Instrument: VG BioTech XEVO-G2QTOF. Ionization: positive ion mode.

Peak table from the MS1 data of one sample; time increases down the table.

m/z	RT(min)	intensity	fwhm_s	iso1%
378.329	11.06	3.2e2	1	-
102.129	11.06	4.8e2	1	-
601.420	11.07	4.5e2	1	-
617.413	11.07	7.8e2	3	35
196.066	11.07	6.0e2	4	-
433.274	11.07	3.3e2	1	-
234.018	11.07	3.2e2	0	-
537.167	11.07	4.8e2	1	-
382.253	11.07	3.7e2	1	-
408.307	11.07	8.1e2	1	-
558.100	11.07	5.2e2	2	-
631.396	11.07	4.3e2	0	-
601.408	11.07	3.9e2	1	-
445.306	11.07	3.3e2	1	-
167.083	11.07	3.2e2	1	-
547.373	11.08	5.0e2	2	-
526.426	11.08	4.6e2	1	-
378.357	11.08	3.3e2	2	-
377.338	11.08	4.5e2	1	-
339.351	11.08	3.5e2	1	-
421.358	11.08	8.7e2	2	-
494.409	11.08	7.4e2	2	-
617.427	11.08	4.9e2	2	-
341.213	11.08	3.8e2	1	-
384.230	11.08	3.2e2	2	-
421.352	11.09	9.0e2	1	-
633.417	11.09	3.9e2	2	-
203.102	11.09	3.7e2	1	-
531.332	11.09	3.3e2	1	-
487.302	11.09	6.1e2	1	-
600.420	11.09	5.9e2	1	-
450.372	11.09	5.7e2	1	41
163.113	11.09	3.8e2	1	-
286.220	11.09	3.8e2	2	-
563.192	11.09	3.6e2	2	-
381.251	11.09	8.5e2	2	-
450.384	11.09	5.6e2	2	-
328.268	11.09	4.7e2	2	-
661.411	11.09	3.7e2	1	-
443.276	11.09	7.0e2	2	35
621.268	11.09	4.3e2	1	-
315.189	11.09	3.4e2	1	-
526.433	11.09	3.4e2	2	-
255.233	11.10	4.7e2	1	-
482.414	11.10	3.5e2	1	-
443.284	11.10	7.0e2	2	-
459.302	11.10	7.5e2	1	-
170.098	11.10	3.3e2	3	-
231.107	11.10	5.3e2	1	-
283.268	11.10	3.6e2	1	-
635.409	11.11	5.2e2	1	37
448.299	11.11	3.9e2	1	-
234.020	11.11	3.5e2	2	-
339.343	11.11	3.3e2	1	-
131.088	11.11	3.2e2	2	-
600.409	11.11	6.1e2	1	-
231.104	11.11	6.1e2	3	-
281.157	11.11	3.5e2	1	-
338.217	11.11	5.9e2	1	31
102.129	11.11	5.7e2	1	-
661.417	11.11	3.9e2	1	-
305.180	11.11	3.4e2	1	-
131.085	11.11	3.2e2	1	-
147.931	11.11	8.0e2	8	-
338.346	11.11	6.3e2	2	-
281.152	11.11	5.3e2	2	29
196.063	11.11	5.2e2	2	-
799.454	11.11	4.3e2	1	-
526.439	11.12	3.2e2	1	-
547.364	11.12	8.0e2	2	28
510.434	11.12	5.4e2	3	-
236.147	11.12	3.4e2	1	-
631.402	11.12	3.4e2	1	-
203.106	11.12	6.5e2	2	-
402.193	11.12	3.8e2	2	-
378.267	11.13	7.2e2	1	-
231.101	11.13	5.2e2	1	-
799.420	11.13	6.9e2	1	-
661.408	11.13	8.2e2	2	-
503.331	11.13	7.7e2	2	27
181.121	11.13	8.9e2	2	-
407.257	11.13	3.3e2	1	-
415.282	11.14	6.3e2	2	-
377.329	11.14	5.3e2	1	-
163.113	11.14	3.7e2	1	-
801.466	11.14	4.8e2	1	-
206.105	11.14	3.7e2	1	-
635.404	11.14	3.4e2	1	-
421.353	11.14	4.2e2	1	-
382.248	11.14	4.2e2	2	-
285.221	11.14	4.0e2	2	-
1241.514	11.14	8.8e2	1	-
801.444	11.14	5.8e2	1	-
617.419	11.14	4.7e2	1	-
661.235	11.14	4.5e2	1	43
635.413	11.14	3.5e2	1	32
1242.556	11.15	7.3e2	1	-
1279.484	11.15	7.3e2	2	73
270.274	11.15	6.7e2	1	-
583.443	11.15	4.8e2	2	-
1242.532	11.15	9.0e2	1	48
584.440	11.15	3.3e2	2	-
203.109	11.16	4.0e2	1	-
287.173	11.16	3.9e2	1	-
231.138	11.16	3.8e2	1	-
600.403	11.16	4.8e2	1	-
235.153	11.16	4.7e2	1	-
583.433	11.16	4.6e2	1	-
188.963	11.16	5.4e2	1	-
383.221	11.16	6.3e2	3	24
661.226	11.16	6.0e2	1	-
624.294	11.16	4.9e2	1	-
88.075	11.17	3.5e2	1	-
547.373	11.17	3.6e2	1	-
635.413	11.17	3.6e2	1	-
135.116	11.17	3.3e2	1	-
263.144	11.17	5.5e2	1	-
149.934	11.17	5.7e2	1	-
101.071	11.18	5.1e2	6	-
660.247	11.18	3.7e2	1	-
198.187	11.18	3.2e2	2	-
459.321	11.18	3.5e2	0	-
601.426	11.18	6.3e2	1	-
287.167	11.18	5.6e2	2	-
641.307	11.18	3.6e2	1	-
171.149	11.19	6.5e2	0	-
371.102	11.19	5.3e2	1	-
375.173	11.19	6.7e2	1	-
435.287	11.19	4.7e2	1	-
263.149	11.19	3.8e2	1	-
181.122	11.19	8.1e2	2	-
205.102	11.19	4.7e2	1	-
315.197	11.19	4.1e2	1	-
435.287	11.20	4.2e2	3	-
547.362	11.20	3.6e2	1	-
102.128	11.20	7.0e2	9	-
104.107	11.20	4.0e2	2	-
407.254	11.20	3.5e2	1	-
247.238	11.20	3.9e2	1	-
620.249	11.20	3.5e2	1	-
617.412	11.20	4.3e2	1	-
280.098	11.20	4.1e2	1	-
190.958	11.20	9.3e2	4	11
575.103	11.20	4.5e2	1	-
383.217	11.21	4.8e2	1	-
196.064	11.21	3.7e2	2	-
662.413	11.21	5.7e2	2	-
287.158	11.21	5.0e2	2	-
503.333	11.21	4.4e2	3	-
260.171	11.21	4.2e2	1	-
287.164	11.21	6.1e2	2	-
163.115	11.21	3.1e2	1	-
503.338	11.22	4.5e2	2	-
616.398	11.22	6.0e2	2	-
623.286	11.22	5.6e2	2	-
633.418	11.22	3.3e2	2	-
801.454	11.22	5.6e2	1	-
637.263	11.22	4.9e2	2	43
459.306	11.22	3.5e2	2	-
679.429	11.23	3.7e2	0	-
408.297	11.23	3.6e2	1	-
313.269	11.23	3.5e2	1	-
802.449	11.23	3.3e2	1	-
383.227	11.23	3.3e2	1	-
407.257	11.23	4.8e2	2	-
479.279	11.23	4.1e2	1	-
338.338	11.23	4.0e2	1	-
378.262	11.23	3.5e2	1	-
632.233	11.23	6.1e2	1	-
591.260	11.23	3.6e2	2	-
621.277	11.24	4.1e2	0	-
801.458	11.24	4.8e2	1	-
313.273	11.24	4.3e2	1	-
408.302	11.24	3.8e2	0	-
631.223	11.25	6.2e2	1	-
631.236	11.25	7.8e2	1	-
621.270	11.26	4.8e2	1	34
337.218	11.26	3.9e2	1	-
287.161	11.26	3.2e2	1	-
101.073	11.26	4.2e2	2	-
256.262	11.26	3.2e2	1	-
279.090	11.26	7.7e2	1	-
592.276	11.26	6.1e2	1	-
621.259	11.26	3.2e2	1	-
375.169	11.27	6.1e2	1	-
547.368	11.27	3.3e2	2	-
401.195	11.27	5.1e2	2	-
337.214	11.27	4.9e2	2	-
737.485	11.27	3.4e2	2	-
661.416	11.27	5.1e2	0	-
621.272	11.27	4.4e2	1	-
171.148	11.27	4.2e2	1	-
362.241	11.27	4.2e2	1	-
781.508	11.27	3.7e2	1	-
661.395	11.27	3.9e2	1	-
149.930	11.28	5.3e2	1	-
503.330	11.28	3.1e2	1	-
693.452	11.28	4.0e2	0	45
466.415	11.28	3.4e2	2	-
407.299	11.29	7.4e2	3	-
299.208	11.29	6.9e2	1	-
171.153	11.29	3.5e2	1	-
634.417	11.29	3.4e2	1	-
259.174	11.29	4.6e2	2	-
616.419	11.30	7.3e2	1	-
649.424	11.30	4.6e2	1	50
375.173	11.30	3.4e2	1	-
163.114	11.30	6.3e2	2	-
467.284	11.30	6.0e2	1	-
689.416	11.30	4.4e2	1	-
643.396	11.30	3.3e2	1	28
271.275	11.30	5.5e2	1	-
617.431	11.30	4.8e2	1	35
407.289	11.30	4.3e2	1	-
401.189	11.30	3.9e2	1	-
382.239	11.30	3.6e2	0	-
517.358	11.30	3.5e2	1	-
459.303	11.30	3.5e2	1	-
693.465	11.30	3.4e2	1	59
649.433	11.30	7.5e2	0	50
467.275	11.30	6.2e2	2	47
677.400	11.30	3.7e2	2	-
616.411	11.30	8.8e2	1	-
407.257	11.30	6.9e2	1	24
452.291	11.31	6.4e2	1	14
315.195	11.31	5.8e2	2	-
434.281	11.31	4.6e2	1	-
562.378	11.31	3.4e2	1	-
299.702	11.31	6.1e2	1	-
689.403	11.31	5.6e2	2	-
237.148	11.31	3.9e2	2	-
605.401	11.31	7.8e2	1	-
435.288	11.31	6.2e2	2	-
601.427	11.31	5.9e2	1	-
146.979	11.31	3.7e2	1	-
341.212	11.31	6.2e2	1	-
617.404	11.31	3.9e2	1	53
540.448	11.31	5.0e2	1	-
163.111	11.31	4.3e2	2	-
171.150	11.31	3.5e2	1	-
382.245	11.32	5.4e2	1	-
407.263	11.32	5.2e2	1	-
524.458	11.32	5.0e2	1	-
617.424	11.32	3.6e2	1	-
299.696	11.32	4.3e2	1	-
88.076	11.32	4.0e2	1	-
561.376	11.32	7.4e2	2	-
299.706	11.32	5.3e2	1	-
547.360	11.32	3.6e2	1	-
385.272	11.32	3.5e2	0	-
234.021	11.32	3.3e2	1	-
181.126	11.32	6.5e2	1	-
149.928	11.32	6.5e2	1	-
391.340	11.33	4.9e2	2	-
435.366	11.33	3.3e2	1	-
400.196	11.33	9.0e2	3	-
436.410	11.33	6.2e2	1	-
524.451	11.33	5.7e2	1	-
386.278	11.33	3.7e2	1	-
407.257	11.33	3.6e2	1	37
391.348	11.33	5.0e2	1	-
481.429	11.33	4.6e2	0	-
496.421	11.33	3.3e2	1	-
436.392	11.33	8.8e2	1	-
385.277	11.33	5.7e2	1	-
561.373	11.33	4.4e2	0	-
422.315	11.33	3.6e2	1	-
146.983	11.33	3.2e2	1	-
347.319	11.34	3.6e2	1	-
662.409	11.34	5.6e2	2	-
392.371	11.34	4.9e2	1	-
382.250	11.34	3.4e2	1	-
437.402	11.34	3.6e2	1	34
171.147	11.34	3.2e2	1	-
362.236	11.34	3.2e2	1	-
385.272	11.34	7.9e2	2	-
401.194	11.34	5.9e2	1	-
474.332	11.34	3.1e2	1	-
407.301	11.35	7.0e2	1	-
422.303	11.35	8.3e2	2	28
829.485	11.35	3.4e2	2	-
459.312	11.36	4.5e2	0	-
503.333	11.36	4.5e2	2	-
662.400	11.36	3.9e2	1	-
547.359	11.36	3.3e2	1	-
222.848	11.36	3.3e2	1	-
171.150	11.37	3.5e2	1	-
635.411	11.37	3.2e2	1	-
338.340	11.37	8.8e2	2	-
661.401	11.37	7.1e2	2	-
259.167	11.37	6.0e2	0	-
459.306	11.38	4.2e2	1	-
400.196	11.38	8.5e2	5	-
146.981	11.38	4.2e2	2	-
101.071	11.38	4.0e2	7	-
259.168	11.39	4.8e2	0	-
616.428	11.39	4.5e2	1	-
479.295	11.39	3.8e2	1	-
547.361	11.39	4.5e2	2	-
407.307	11.39	4.0e2	1	-
451.283	11.39	7.4e2	3	-
407.252	11.39	5.9e2	1	-
299.200	11.39	9.3e2	2	-
480.285	11.39	7.5e2	1	-
591.390	11.39	3.3e2	2	-
407.302	11.40	5.1e2	3	-
163.113	11.40	4.6e2	1	-
341.212	11.40	4.1e2	1	-
633.415	11.40	4.0e2	2	-
689.404	11.40	3.8e2	2	-
503.330	11.40	3.8e2	1	40
315.195	11.40	4.9e2	3	-
397.237	11.40	3.4e2	1	-
434.286	11.40	3.2e2	1	-
400.203	11.40	5.7e2	1	-
85.076	11.40	5.3e2	3	-
299.702	11.40	3.2e2	1	-
382.246	11.41	4.3e2	4	-
617.427	11.41	3.7e2	3	-
631.403	11.41	3.6e2	1	-
452.286	11.41	4.1e2	1	-
663.417	11.41	3.3e2	3	-
467.279	11.41	4.5e2	2	-
401.194	11.41	4.0e2	1	-
478.402	11.41	3.4e2	2	-
407.267	11.41	3.2e2	1	-
259.170	11.42	7.4e2	1	-
407.298	11.42	7.2e2	3	-
315.199	11.42	5.8e2	3	-
146.984	11.42	3.6e2	2	-
171.148	11.42	3.2e2	2	-
471.311	11.42	8.1e2	2	30
181.126	11.42	4.5e2	2	-
478.409	11.42	3.2e2	2	-
515.334	11.42	5.3e2	2	-
471.301	11.42	4.8e2	2	-
607.309	11.45	4.8e2	2	-
338.345	11.45	5.3e2	1	-
568.432	11.45	4.9e2	1	-
615.410	11.46	7.0e2	3	-
459.307	11.46	3.2e2	1	-
647.261	11.46	4.2e2	0	-
601.417	11.46	3.4e2	2	-
568.417	11.46	8.5e2	1	-
104.106	11.46	3.5e2	1	-
622.288	11.46	3.4e2	0	-
815.472	11.47	4.1e2	2	-
614.423	11.47	3.3e2	1	50
361.244	11.47	5.1e2	1	37
629.280	11.47	5.7e2	1	-
407.298	11.47	5.0e2	1	-
615.399	11.48	4.9e2	2	-
616.405	11.48	3.5e2	1	-
400.186	11.48	3.4e2	1	-
1214.613	11.48	7.9e2	1	-
1212.576	11.48	4.8e2	2	-
274.140	11.48	4.0e2	2	-
639.268	11.48	8.0e2	1	-
661.411	11.48	7.1e2	3	-
693.240	11.48	4.9e2	1	-
146.979	11.48	3.9e2	4	-
638.276	11.49	6.0e2	1	-
583.427	11.49	4.5e2	1	-
1212.552	11.49	3.7e2	2	-
624.295	11.49	4.4e2	1	39
1212.594	11.49	3.7e2	1	-
1254.559	11.49	3.7e2	1	-
656.268	11.50	4.9e2	2	-
615.421	11.50	3.5e2	1	-
637.255	11.50	3.4e2	1	-
648.240	11.50	3.3e2	2	-
638.268	11.50	6.6e2	1	-
648.262	11.50	5.2e2	1	-
637.268	11.50	3.5e2	2	-
399.285	11.51	5.2e2	1	-
401.198	11.51	3.8e2	0	-
1213.594	11.51	9.3e2	0	-
85.076	11.51	3.7e2	5	-
171.154	11.51	3.5e2	0	-
399.295	11.51	5.2e2	0	30
600.414	11.51	4.6e2	1	-
279.099	11.52	7.3e2	1	-
381.242	11.53	5.2e2	1	-
399.290	11.53	3.6e2	1	-
459.303	11.53	3.5e2	1	-
171.150	11.53	3.9e2	1	-
609.293	11.54	5.0e2	1	-
401.197	11.54	3.7e2	3	-
144.986	11.54	4.2e2	1	-
401.191	11.54	3.9e2	2	-
259.170	11.54	4.9e2	3	-
319.303	11.54	3.7e2	1	-
222.851	11.54	3.4e2	1	-
646.237	11.55	3.4e2	1	-
319.299	11.55	6.4e2	2	-
146.982	11.55	3.2e2	1	-
336.320	11.55	5.7e2	2	-
400.196	11.55	8.5e2	3	-
336.327	11.55	7.5e2	2	25
407.300	11.55	4.9e2	1	-
